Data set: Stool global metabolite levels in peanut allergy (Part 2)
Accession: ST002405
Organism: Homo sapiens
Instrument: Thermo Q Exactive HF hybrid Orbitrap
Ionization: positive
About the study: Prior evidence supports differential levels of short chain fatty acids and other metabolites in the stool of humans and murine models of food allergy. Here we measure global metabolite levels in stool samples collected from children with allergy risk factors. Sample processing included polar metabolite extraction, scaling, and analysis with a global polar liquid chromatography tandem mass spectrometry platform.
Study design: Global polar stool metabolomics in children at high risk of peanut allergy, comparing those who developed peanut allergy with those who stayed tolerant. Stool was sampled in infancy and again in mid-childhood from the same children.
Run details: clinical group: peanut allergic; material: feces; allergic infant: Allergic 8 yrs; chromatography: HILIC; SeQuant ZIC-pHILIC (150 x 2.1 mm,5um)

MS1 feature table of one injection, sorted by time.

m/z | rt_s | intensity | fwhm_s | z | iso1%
173.0746 | 222 | 3.2e5 | 12 | - | -
210.0763 | 222 | 2.7e5 | 27 | - | -
152.1285 | 222 | 2.6e5 | 23 | - | -
246.1695 | 222 | 2.6e5 | 31 | - | -
90.0555 | 222 | 1.6e5 | 43 | - | -
369.2264 | 222 | 1.5e5 | 32 | - | -
241.0707 | 222 | 1.4e5 | 9 | - | -
244.0968 | 222 | 1.3e5 | 25 | - | -
178.0865 | 222 | 1.2e5 | 21 | - | -
216.1231 | 222 | 1.2e5 | 23 | - | -
200.0916 | 222 | 1.2e5 | 12 | - | -
496.2910 | 222 | 1.1e5 | 14 | - | -
136.0218 | 223 | 5.2e5 | 16 | - | -
146.0603 | 223 | 4.1e5 | 11 | - | -
226.1073 | 223 | 3.4e5 | 49 | - | -
348.1454 | 223 | 1.5e5 | 16 | - | -
146.1178 | 223 | 1.3e5 | 11 | - | -
380.1321 | 223 | 1.0e5 | 32 | - | -
308.2064 | 223 | 9.1e4 | 7 | - | -
323.1966 | 225 | 3.6e5 | 10 | - | -
135.1019 | 225 | 3.0e5 | 9 | - | -
175.0870 | 225 | 2.6e5 | 11 | - | -
165.0484 | 225 | 2.3e5 | 11 | - | -
213.0986 | 225 | 1.8e5 | 24 | - | -
136.0761 | 225 | 1.7e5 | 14 | - | -
164.0671 | 225 | 1.6e5 | 40 | - | -
227.1642 | 225 | 1.4e5 | 22 | - | -
276.1813 | 225 | 1.3e5 | 11 | - | -
252.1228 | 225 | 1.2e5 | 41 | - | -
206.0813 | 225 | 1.2e5 | 14 | - | -
317.1135 | 225 | 1.1e5 | 18 | - | -
249.1265 | 225 | 1.1e5 | 22 | - | -
237.1240 | 225 | 1.1e5 | 13 | - | -
380.1352 | 225 | 1.1e5 | 19 | - | -
302.1599 | 225 | 9.9e4 | 29 | - | -
364.2703 | 226 | 2.5e5 | 29 | - | -
239.1390 | 226 | 2.2e5 | 28 | - | -
472.2423 | 226 | 2.1e5 | 33 | - | -
354.1452 | 226 | 1.8e5 | 20 | - | -
502.0888 | 226 | 1.6e5 | 13 | - | -
247.1659 | 226 | 1.4e5 | 21 | - | -
364.2676 | 228 | 3.1e5 | 29 | - | -
236.1112 | 228 | 2.6e5 | 15 | - | -
144.0481 | 228 | 2.5e5 | 17 | - | -
309.0857 | 228 | 2.1e5 | 28 | - | -
174.1320 | 228 | 2.0e5 | 24 | - | -
323.1596 | 228 | 2.0e5 | 27 | - | -
229.0499 | 228 | 1.6e5 | 13 | - | -
146.1179 | 228 | 1.5e5 | 12 | - | -
257.0889 | 228 | 1.3e5 | 21 | - | -
229.1799 | 228 | 1.1e5 | 19 | - | -
239.0737 | 228 | 1.1e5 | 25 | - | -
234.0779 | 228 | 1.0e5 | 19 | - | -
214.0910 | 228 | 9.9e4 | 22 | - | -
152.0167 | 229 | 1.8e5 | 10 | - | -
264.0857 | 229 | 1.5e5 | 34 | - | -
198.1126 | 229 | 1.3e5 | 16 | - | -
305.1867 | 230 | 4.2e5 | 14 | - | -
229.1554 | 230 | 1.3e5 | 18 | - | -
316.1402 | 230 | 1.1e5 | 11 | - | -
195.0588 | 230 | 9.8e4 | 11 | - | -
144.0659 | 230 | 9.3e4 | 10 | - | -
219.1130 | 232 | 5.5e5 | 17 | - | -
252.1343 | 232 | 2.7e5 | 16 | - | -
206.0848 | 232 | 1.9e5 | 24 | - | -
198.0529 | 232 | 1.7e5 | 11 | - | -
218.1019 | 232 | 1.5e5 | 6 | - | -
505.3046 | 232 | 1.4e5 | 18 | - | -
468.3094 | 232 | 1.2e5 | 7 | - | -
277.1768 | 232 | 1.1e5 | 18 | - | -
86.0969 | 232 | 9.5e4 | 33 | - | -
208.0967 | 233 | 3.8e5 | 40 | - | -
246.1708 | 233 | 2.7e5 | 13 | - | -
166.0866 | 233 | 2.6e5 | 21 | - | -
236.0913 | 233 | 2.4e5 | 29 | - | -
239.1397 | 233 | 2.4e5 | 10 | - | -
103.0871 | 233 | 2.2e5 | 17 | - | -
310.1269 | 233 | 2.0e5 | 43 | - | -
167.9938 | 233 | 2.0e5 | 13 | - | -
184.0970 | 233 | 1.9e5 | 33 | - | -
243.0860 | 233 | 1.7e5 | 27 | - | -
167.0858 | 233 | 1.6e5 | 21 | - | -
202.1077 | 233 | 1.5e5 | 27 | - | -
257.0904 | 233 | 1.4e5 | 18 | - | -
318.1924 | 233 | 1.1e5 | 19 | - | -
209.1539 | 233 | 1.0e5 | 25 | - | -
201.0759 | 235 | 3.8e5 | 27 | - | -
193.1225 | 235 | 2.6e5 | 23 | - | -
277.1743 | 235 | 1.4e5 | 25 | - | -
279.1331 | 235 | 1.2e5 | 34 | - | -
256.1691 | 236 | 3.3e5 | 22 | - | -
142.0866 | 236 | 2.7e5 | 26 | - | -
144.1022 | 236 | 2.5e5 | 10 | - | -
127.0395 | 236 | 2.2e5 | 17 | - | -
174.0552 | 236 | 1.8e5 | 19 | - | -
245.1490 | 236 | 1.4e5 | 39 | - | -
213.1234 | 236 | 1.3e5 | 18 | - | -
183.0656 | 236 | 1.1e5 | 15 | - | -
255.0871 | 236 | 1.1e5 | 16 | - | -
100.0941 | 237 | 4.4e5 | 5 | - | -
140.0345 | 237 | 4.0e5 | 17 | - | -
284.1953 | 237 | 3.3e5 | 37 | - | -
243.0874 | 237 | 1.7e5 | 9 | - | -
236.0924 | 237 | 1.7e5 | 11 | - | -
146.0814 | 237 | 1.4e5 | 11 | - | -
309.0877 | 237 | 1.4e5 | 36 | - | -
175.1160 | 237 | 1.3e5 | 37 | - | -
253.0717 | 237 | 1.3e5 | 11 | - | -
322.1280 | 237 | 1.0e5 | 29 | - | -
272.1138 | 237 | 9.6e4 | 14 | - | -
249.1276 | 237 | 9.2e4 | 10 | - | -
300.1446 | 237 | 9.1e4 | 17 | - | -
156.1023 | 239 | 4.6e5 | 18 | - | -
284.1976 | 239 | 3.8e5 | 31 | - | -
204.1230 | 239 | 2.4e5 | 26 | - | -
323.1975 | 239 | 2.3e5 | 14 | - | -
74.0972 | 239 | 2.2e5 | 128 | - | -
238.1069 | 239 | 2.2e5 | 39 | - | -
294.0651 | 239 | 2.0e5 | 17 | 1 | 27
146.9805 | 239 | 1.8e5 | 31 | - | -
323.1615 | 239 | 1.7e5 | 38 | - | -
352.1369 | 239 | 1.6e5 | 31 | - | -
252.1352 | 239 | 1.6e5 | 10 | - | -
354.2867 | 239 | 1.3e5 | 20 | - | -
367.1015 | 239 | 1.1e5 | 9 | - | -
318.1898 | 239 | 9.9e4 | 41 | - | -
181.0973 | 239 | 9.6e4 | 26 | - | -
232.1553 | 239 | 9.1e4 | 7 | - | -
214.0913 | 239 | 9.1e4 | 20 | - | -
213.0986 | 240 | 1.6e5 | 32 | - | -
228.1234 | 240 | 1.6e5 | 21 | - | -
308.1504 | 240 | 1.4e5 | 18 | - | -
343.1562 | 240 | 1.4e5 | 18 | - | -
213.1598 | 240 | 1.3e5 | 18 | - | -
234.0761 | 240 | 1.2e5 | 27 | - | -
174.0586 | 240 | 1.1e5 | 18 | - | -
347.1592 | 240 | 9.9e4 | 7 | - | -
334.1412 | 240 | 9.7e4 | 50 | - | -
256.1701 | 242 | 2.6e5 | 13 | - | -
362.1423 | 242 | 1.7e5 | 21 | - | -
90.0919 | 242 | 1.6e5 | 43 | - | -
310.1297 | 242 | 1.5e5 | 37 | - | -
100.0398 | 242 | 1.5e5 | 7 | - | -
326.1581 | 242 | 1.2e5 | 23 | - | -
253.0692 | 242 | 1.1e5 | 24 | - | -
72.0814 | 242 | 1.0e5 | 6 | - | -
110.0604 | 243 | 3.0e5 | 16 | - | -
211.1081 | 243 | 2.0e5 | 17 | - | -
102.0826 | 243 | 1.6e5 | 10 | - | -
303.1329 | 243 | 1.2e5 | 33 | - | -
260.1120 | 243 | 1.2e5 | 25 | - | -
221.1206 | 243 | 1.1e5 | 17 | - | -
192.0687 | 243 | 1.1e5 | 13 | - | -
185.0810 | 245 | 2.7e5 | 19 | - | -
100.3147 | 245 | 2.5e5 | 11 | - | -
100.0863 | 245 | 2.5e5 | 11 | - | -
214.1071 | 245 | 2.1e5 | 45 | - | -
100.0648 | 245 | 1.9e5 | 10 | - | -
231.1338 | 245 | 1.4e5 | 40 | - | -
354.1535 | 245 | 1.4e5 | 9 | - | -
286.1280 | 245 | 1.2e5 | 38 | - | -
334.1379 | 245 | 1.2e5 | 29 | - | -
324.1429 | 245 | 1.2e5 | 60 | - | -
345.1192 | 245 | 1.2e5 | 19 | - | -
100.1125 | 246 | 2.6e5 | 20 | - | -
100.0401 | 246 | 2.2e5 | 14 | - | -
238.1075 | 246 | 2.1e5 | 52 | - | -
130.0865 | 246 | 2.1e5 | 13 | - | -
230.1015 | 246 | 2.1e5 | 36 | - | -
268.1167 | 246 | 1.8e5 | 46 | - | -
99.8393 | 246 | 1.7e5 | 17 | - | -
169.1164 | 246 | 1.2e5 | 17 | - | -
327.1055 | 246 | 1.2e5 | 8 | - | -
352.1403 | 246 | 1.1e5 | 25 | - | -
273.1796 | 246 | 1.1e5 | 10 | - | -
270.1326 | 246 | 1.1e5 | 18 | - | -
123.0407 | 246 | 9.4e4 | 22 | - | -
195.0846 | 246 | 9.3e4 | 10 | - | -
100.2959 | 246 | 9.1e4 | 14 | - | -
235.1080 | 247 | 5.1e5 | 8 | - | -
294.1528 | 247 | 3.7e5 | 25 | - | -
183.1130 | 247 | 3.4e5 | 33 | - | -
334.1632 | 247 | 2.3e5 | 57 | - | -
210.1130 | 247 | 2.0e5 | 36 | - | -
308.1477 | 247 | 1.3e5 | 25 | - | -
260.1490 | 247 | 1.2e5 | 17 | - | -
370.1486 | 247 | 1.1e5 | 18 | - | -
125.0710 | 247 | 9.8e4 | 12 | - | -
183.9884 | 247 | 9.7e4 | 8 | - | -
236.1842 | 249 | 4.7e5 | 41 | - | -
200.1469 | 249 | 4.2e5 | 11 | - | -
156.1022 | 249 | 3.4e5 | 14 | - | -
505.3060 | 249 | 1.9e5 | 15 | - | -
203.0907 | 249 | 1.8e5 | 24 | - | -
229.1441 | 249 | 1.6e5 | 17 | - | -
166.0866 | 249 | 1.4e5 | 14 | - | -
201.1233 | 249 | 1.4e5 | 17 | - | -
488.2823 | 249 | 1.3e5 | 11 | - | -
288.1928 | 249 | 1.3e5 | 32 | - | -
138.1127 | 249 | 1.1e5 | 17 | - | -
